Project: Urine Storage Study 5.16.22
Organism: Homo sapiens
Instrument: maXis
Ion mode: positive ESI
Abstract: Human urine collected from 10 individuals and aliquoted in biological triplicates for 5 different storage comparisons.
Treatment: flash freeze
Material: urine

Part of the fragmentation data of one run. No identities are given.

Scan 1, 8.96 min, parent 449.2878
peak 177.1316 4
peak 215.0877 4
peak 447.3336 6
peak 449.2885 100

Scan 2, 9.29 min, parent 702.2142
peak 167.0551 10
peak 223.0629 32
peak 225.0436 13
peak 281.0505 12
peak 285.0097 26
peak 297.0836 13
peak 299.0631 43
peak 300.0623 11
peak 341.0201 11
peak 355.0698 100
peak 356.0696 27
peak 357.0682 16
peak 359.0281 35
peak 360.0297 9
peak 361.0303 12
peak 371.1013 26
peak 429.0861 19
peak 430.0901 12

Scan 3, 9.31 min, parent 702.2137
peak 149.0449 12
peak 223.0638 39
peak 225.0403 21
peak 281.0514 14
peak 285.0089 42
peak 299.0615 46
peak 300.0638 17
peak 301.0622 12
peak 341.0184 15
peak 342.0162 11
peak 355.0699 100
peak 356.0698 41
peak 357.0688 20
peak 359.0290 55
peak 360.0303 11
peak 371.1004 19
peak 372.1008 16
peak 429.0847 20

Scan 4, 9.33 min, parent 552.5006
peak 123.0402 11
peak 195.1012 4
peak 237.1131 6
peak 249.1161 4
peak 277.1376 6
peak 309.1324 5
peak 550.6275 100

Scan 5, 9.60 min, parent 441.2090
peak 89.0605 60
peak 121.0628 100
peak 123.0391 47
peak 133.0854 53
peak 137.0558 32
peak 193.0821 38
peak 223.0964 36
peak 233.1903 46
peak 237.1091 52
peak 277.2188 41
peak 283.1167 36
peak 439.1871 39

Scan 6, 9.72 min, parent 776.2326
peak 223.0632 31
peak 225.0429 11
peak 281.0527 17
peak 285.0093 26
peak 297.0819 9
peak 299.0625 46
peak 300.0635 10
peak 301.0591 10
peak 355.0706 100
peak 356.0706 34
peak 357.0670 22
peak 359.0288 43
peak 360.0289 13
peak 371.1017 38
peak 372.1022 14
peak 429.0887 19
peak 430.0896 10
peak 445.1211 10

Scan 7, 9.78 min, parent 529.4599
peak 89.0591 10
peak 123.0427 15
peak 133.0857 14
peak 197.0826 10
peak 209.0787 7
peak 237.0683 4
peak 267.1194 6
peak 327.1993 4
peak 473.3844 5
peak 527.4408 9
peak 529.4604 100

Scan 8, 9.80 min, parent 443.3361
peak 89.0602 6
peak 121.0642 11
peak 169.0850 5
peak 177.1112 5
peak 193.0854 4
peak 223.0920 4
peak 237.1479 5
peak 255.1202 6
peak 271.1570 4
peak 315.1753 4
peak 443.3351 100

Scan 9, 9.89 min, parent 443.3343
peak 89.0597 7
peak 103.0558 4
peak 121.0630 6
peak 133.0857 4
peak 149.0249 4
peak 149.0963 4
peak 177.1133 5
peak 181.0846 3
peak 233.1889 10
peak 277.2158 4
peak 315.1809 11
peak 441.3155 3
peak 443.3337 100

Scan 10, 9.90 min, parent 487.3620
peak 123.0455 11
peak 133.0863 6
peak 137.0547 5
peak 163.0756 5
peak 277.2122 5
peak 359.2083 7
peak 485.3682 5
peak 487.3602 100

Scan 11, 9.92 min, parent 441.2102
peak 121.0638 100
peak 122.0829 33
peak 123.0427 61
peak 133.0855 54
peak 137.0587 32
peak 165.0551 42
peak 165.0907 42
peak 223.0910 34
peak 233.1922 70
peak 237.1126 59
peak 267.1165 46
peak 277.2141 48
peak 439.2346 35

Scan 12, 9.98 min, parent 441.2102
peak 89.0591 32
peak 121.0646 100
peak 123.0403 53
peak 133.0856 49
peak 137.0554 57
peak 165.0903 66
peak 179.0705 61
peak 181.0829 35
peak 209.1138 33
peak 233.1517 41
peak 233.1923 56
peak 251.1283 53
peak 315.1761 49
peak 439.1933 48

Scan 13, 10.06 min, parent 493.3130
peak 123.0410 6
peak 123.1171 9
peak 133.0847 6
peak 181.0855 7
peak 193.0869 7
peak 381.1887 6
peak 437.2218 6
peak 491.2941 9
peak 493.3153 100

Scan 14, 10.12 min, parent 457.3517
peak 121.0987 6
peak 123.0423 10
peak 183.0621 7
peak 197.0747 5
peak 271.1105 7
peak 457.3508 100

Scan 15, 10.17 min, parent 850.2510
peak 149.0457 7
peak 167.0557 7
peak 223.0663 22
peak 281.0519 12
peak 285.0084 17
peak 299.0622 40
peak 300.0609 8
peak 355.0706 100
peak 356.0707 30
peak 357.0695 19
peak 359.0295 37
peak 360.0255 13
peak 371.1019 31
peak 372.1045 8
peak 373.0871 6
peak 429.0894 26
peak 430.0899 9
peak 445.1237 9

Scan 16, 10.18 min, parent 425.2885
peak 123.0435 14
peak 133.0871 6
peak 179.1069 6
peak 181.0849 7
peak 195.1030 9
peak 205.0880 6
peak 209.0839 6
peak 235.1322 6
peak 237.1112 14
peak 365.1886 6
peak 423.2042 6
peak 423.2348 6
peak 425.2887 100

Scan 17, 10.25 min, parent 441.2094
peak 121.0651 100
peak 123.0795 44
peak 133.0865 65
peak 165.0901 50
peak 239.1418 32
peak 277.2132 32
peak 315.1797 28
peak 439.2307 25

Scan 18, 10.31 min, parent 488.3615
peak 121.0628 26
peak 123.0403 29
peak 123.1169 14
peak 223.0943 19
peak 234.1937 15
peak 277.2285 13
peak 359.2131 12
peak 488.3653 100

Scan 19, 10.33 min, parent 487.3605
peak 89.0589 6
peak 121.0651 5
peak 181.0820 4
peak 195.0953 3
peak 209.1113 3
peak 233.1909 3
peak 277.2152 6
peak 487.3609 100

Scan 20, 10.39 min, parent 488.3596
peak 121.0642 12
peak 123.0422 10
peak 133.0856 12
peak 165.0892 14
peak 181.1234 9
peak 233.1904 13
peak 239.0897 9
peak 239.1268 10
peak 277.2162 11
peak 488.3633 100

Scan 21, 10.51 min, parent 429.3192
peak 123.0802 5
peak 133.0886 5
peak 209.0752 6
peak 427.2524 5
peak 429.3182 100

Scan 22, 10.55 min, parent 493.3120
peak 123.0768 7
peak 191.0680 5
peak 283.1679 6
peak 437.2077 5
peak 490.3563 5
peak 493.3141 100

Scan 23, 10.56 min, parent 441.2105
peak 89.0591 91
peak 121.0635 100
peak 123.0408 26
peak 123.1140 31
peak 133.0862 59
peak 163.0752 65
peak 165.0883 38
peak 183.0644 34
peak 209.1162 47
peak 233.1914 77
peak 237.1071 34
peak 239.1523 30
peak 251.1263 30
peak 315.1856 63
peak 439.1922 36

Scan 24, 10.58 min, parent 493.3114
peak 123.0790 6
peak 237.1063 8
peak 267.1210 7
peak 491.3122 7
peak 493.3148 100

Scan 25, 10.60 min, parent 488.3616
peak 113.0612 30
peak 121.0669 18
peak 153.0915 23
peak 209.0874 16
peak 277.2173 21
peak 281.1368 17
peak 360.2200 16
peak 488.3620 100

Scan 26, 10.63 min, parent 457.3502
peak 177.0886 5
peak 255.1221 5
peak 457.3505 100

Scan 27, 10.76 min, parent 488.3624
peak 133.0834 27
peak 209.1189 22
peak 488.3634 100

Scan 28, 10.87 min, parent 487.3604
peak 133.0860 4
peak 165.0890 4
peak 233.1843 5
peak 359.2045 4
peak 487.3609 100

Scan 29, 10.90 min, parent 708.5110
peak 329.1585 2
peak 383.1406 2
peak 439.2048 12
peak 440.2103 3
peak 495.2652 68
peak 496.2690 16
peak 497.2693 7
peak 551.3284 100
peak 552.3312 32
peak 553.3359 8
peak 607.3914 94
peak 608.3935 36
peak 609.4030 7
peak 663.4535 74
peak 664.4582 33
peak 665.4601 7
peak 687.4696 4
peak 708.5119 12

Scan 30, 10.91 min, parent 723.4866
peak 383.1386 2
peak 439.2025 13
peak 440.2068 3
peak 495.2651 63
peak 496.2702 20
peak 497.2749 4
peak 551.3279 81
peak 552.3324 29
peak 553.3364 5
peak 607.3900 68
peak 608.3949 34
peak 609.3973 5
peak 663.4549 48
peak 664.4564 22
peak 665.4589 7
peak 685.4338 100
peak 686.4396 35
peak 687.4431 3

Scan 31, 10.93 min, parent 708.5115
peak 179.0672 4
peak 439.2082 8
peak 440.2036 4
peak 495.2672 72
peak 496.2671 16
peak 497.2764 7
peak 551.3260 100
peak 552.3293 35
peak 553.3347 5
peak 607.3875 90
peak 608.3947 43
peak 609.4020 10
peak 663.4526 58
peak 664.4561 21
peak 665.4592 8
peak 687.4673 6
peak 706.4736 4
peak 708.5032 14

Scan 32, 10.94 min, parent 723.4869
peak 137.0553 3
peak 181.0843 3
peak 439.2023 12
peak 495.2648 60
peak 496.2668 15
peak 497.2678 4
peak 551.3301 49
peak 552.3329 23
peak 553.3270 5
peak 607.3919 61
peak 608.3955 19
peak 609.4026 6
peak 663.4532 35
peak 664.4588 13
peak 685.4363 100
peak 686.4385 32
peak 687.4504 3
peak 721.3932 3

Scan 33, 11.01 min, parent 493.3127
peak 137.0568 5
peak 491.2268 5
peak 491.3158 4
peak 493.3151 100

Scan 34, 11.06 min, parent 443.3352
peak 121.0642 11
peak 123.0435 4
peak 137.0557 3
peak 147.0736 3
peak 165.0510 3
peak 165.0941 4
peak 209.1239 3
peak 233.1922 7
peak 315.1813 7
peak 441.3187 3
peak 443.3347 100

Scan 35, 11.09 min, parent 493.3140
peak 123.0442 5
peak 179.0695 5
peak 209.0822 5
peak 265.1092 4
peak 318.8036 5
peak 493.3169 100

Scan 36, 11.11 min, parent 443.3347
peak 121.0647 9
peak 133.0860 4
peak 233.1927 6
peak 234.1918 3
peak 271.1592 4
peak 277.2182 5
peak 315.1773 5
peak 443.3344 100

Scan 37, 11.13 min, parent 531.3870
peak 197.0774 8
peak 209.0748 6
peak 237.1089 5
peak 529.3601 6
peak 531.3858 100

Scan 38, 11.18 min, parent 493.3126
peak 123.0397 7
peak 193.0861 5
peak 491.2934 7
peak 493.3134 100

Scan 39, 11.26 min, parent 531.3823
peak 123.0399 5
peak 254.2486 5
peak 529.4115 6
peak 531.3845 100

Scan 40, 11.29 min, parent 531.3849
peak 181.0840 6
peak 531.3851 100

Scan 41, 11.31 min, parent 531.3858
peak 123.0424 8
peak 529.3940 6
peak 531.3850 100

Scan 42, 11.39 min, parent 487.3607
peak 121.0637 6
peak 123.0437 6
peak 485.3524 4
peak 487.3607 100

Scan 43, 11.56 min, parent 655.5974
peak 123.0397 6
peak 209.0807 6
peak 279.1235 6
peak 655.5981 100

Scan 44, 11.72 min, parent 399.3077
peak 89.0596 5
peak 93.0708 5
peak 121.0648 13
peak 123.0452 7
peak 165.0911 15
peak 209.0776 5
peak 271.1559 10
peak 272.1672 5
peak 399.3096 100

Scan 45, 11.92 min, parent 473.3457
peak 181.0826 5
peak 239.1277 7
peak 473.3457 100

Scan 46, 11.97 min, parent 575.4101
peak 68.0878 6
peak 237.1075 5
peak 573.2974 6
peak 573.4021 5
peak 575.4138 100

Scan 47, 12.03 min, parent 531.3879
peak 295.1542 4
peak 529.3206 4
peak 529.3822 10
peak 531.3880 100

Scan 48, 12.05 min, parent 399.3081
peak 121.0653 23
peak 147.0799 6
peak 165.0903 8
peak 193.0818 4
peak 209.0775 8
peak 237.1090 7
peak 251.1289 5
peak 271.1558 9
peak 399.3094 100
